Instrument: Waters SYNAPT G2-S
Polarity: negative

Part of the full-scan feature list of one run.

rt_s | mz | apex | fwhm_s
978 | 341.190 | 5.2e2 | 136
978 | 255.065 | 5.1e2 | 107
978 | 724.453 | 4.7e2 | 337
978 | 770.656 | 4.3e2 | 15
978 | 285.206 | 4.1e2 | 363
978 | 313.198 | 3.9e2 | 49
978 | 892.725 | 3.4e2 | 32
981 | 137.034 | 1.7e3 | 292
981 | 731.638 | 1.5e3 | 14
981 | 964.772 | 4.4e2 | 29
981 | 441.184 | 4.1e2 | 280
981 | 215.170 | 4.0e2 | 64
981 | 265.109 | 3.5e2 | 32
981 | 837.550 | 2.9e2 | 46
984 | 757.652 | 2.1e3 | 14
984 | 295.225 | 6.9e2 | 254
984 | 784.664 | 6.8e2 | 20
984 | 116.932 | 6.2e2 | 376
984 | 270.208 | 5.5e2 | 222
984 | 327.249 | 4.2e2 | 308
984 | 1055.779 | 3.8e2 | 20
984 | 475.134 | 3.4e2 | 180
984 | 287.221 | 3.3e2 | 133
984 | 242.085 | 3.2e2 | 399
988 | 100.945 | 2.9e3 | 373
988 | 271.228 | 1.3e3 | 286
988 | 879.593 | 7.9e2 | 87
988 | 952.772 | 6.6e2 | 17
988 | 313.234 | 5.6e2 | 312
988 | 771.663 | 3.2e2 | 14
988 | 269.176 | 3.0e2 | 261
991 | 236.911 | 1.3e3 | 192
991 | 263.166 | 7.4e2 | 222
991 | 835.549 | 5.8e2 | 116
991 | 344.128 | 4.8e2 | 361
991 | 257.213 | 3.7e2 | 229
991 | 380.260 | 3.7e2 | 250
991 | 475.149 | 3.4e2 | 180
991 | 360.965 | 3.3e2 | 207
991 | 287.185 | 3.3e2 | 69
991 | 333.201 | 3.3e2 | 238
991 | 937.550 | 3.1e2 | 78
991 | 517.362 | 3.0e2 | 67
994 | 966.785 | 9.0e2 | 9
994 | 173.090 | 4.8e2 | 308
994 | 167.115 | 4.0e2 | 191
994 | 198.974 | 3.8e2 | 177
994 | 377.150 | 3.4e2 | 286
994 | 362.188 | 3.1e2 | 35
994 | 339.247 | 3.1e2 | 125
994 | 187.049 | 2.9e2 | 264
998 | 158.985 | 7.1e3 | 274
998 | 713.423 | 2.4e3 | 582
998 | 294.178 | 2.2e3 | 364
998 | 877.591 | 1.8e3 | 104
998 | 204.976 | 1.3e3 | 206
998 | 152.987 | 7.9e2 | 174
998 | 220.151 | 6.0e2 | 98
998 | 949.781 | 5.8e2 | 29
998 | 948.772 | 5.6e2 | 35
998 | 283.190 | 5.5e2 | 366
998 | 281.175 | 5.2e2 | 203
998 | 431.169 | 5.2e2 | 312
998 | 135.981 | 4.6e2 | 139
998 | 269.139 | 4.2e2 | 247
998 | 831.592 | 4.1e2 | 152
998 | 265.181 | 3.4e2 | 32
998 | 227.169 | 3.3e2 | 227
998 | 285.169 | 3.0e2 | 67
998 | 241.049 | 3.0e2 | 76
1001 | 197.969 | 5.5e2 | 142
1001 | 239.132 | 4.4e2 | 370
1001 | 938.758 | 4.2e2 | 18
1001 | 313.161 | 3.6e2 | 84
1001 | 659.357 | 2.9e2 | 206
1004 | 166.107 | 7.0e2 | 460
1004 | 361.156 | 6.8e2 | 197
1004 | 934.763 | 4.8e2 | 37
1004 | 409.296 | 4.4e2 | 206
1004 | 292.951 | 4.0e2 | 75
1004 | 226.968 | 3.5e2 | 78
1004 | 283.152 | 3.3e2 | 43
1004 | 327.212 | 3.1e2 | 221
1004 | 239.063 | 3.0e2 | 21
1004 | 310.145 | 2.9e2 | 180
1007 | 878.593 | 1.4e3 | 107
1007 | 200.969 | 9.9e2 | 203
1007 | 277.144 | 7.8e2 | 226
1007 | 349.196 | 4.5e2 | 222
1007 | 104.965 | 4.0e2 | 235
1007 | 207.109 | 3.9e2 | 203
1007 | 315.250 | 3.7e2 | 270
1007 | 223.123 | 3.2e2 | 47
1007 | 963.793 | 2.9e2 | 32
1010 | 293.174 | 1.2e4 | 361
1010 | 236.108 | 2.8e3 | 238
1010 | 919.633 | 1.8e3 | 92
1010 | 221.159 | 1.5e3 | 226
1010 | 723.450 | 1.1e3 | 408
1010 | 950.794 | 7.7e2 | 14
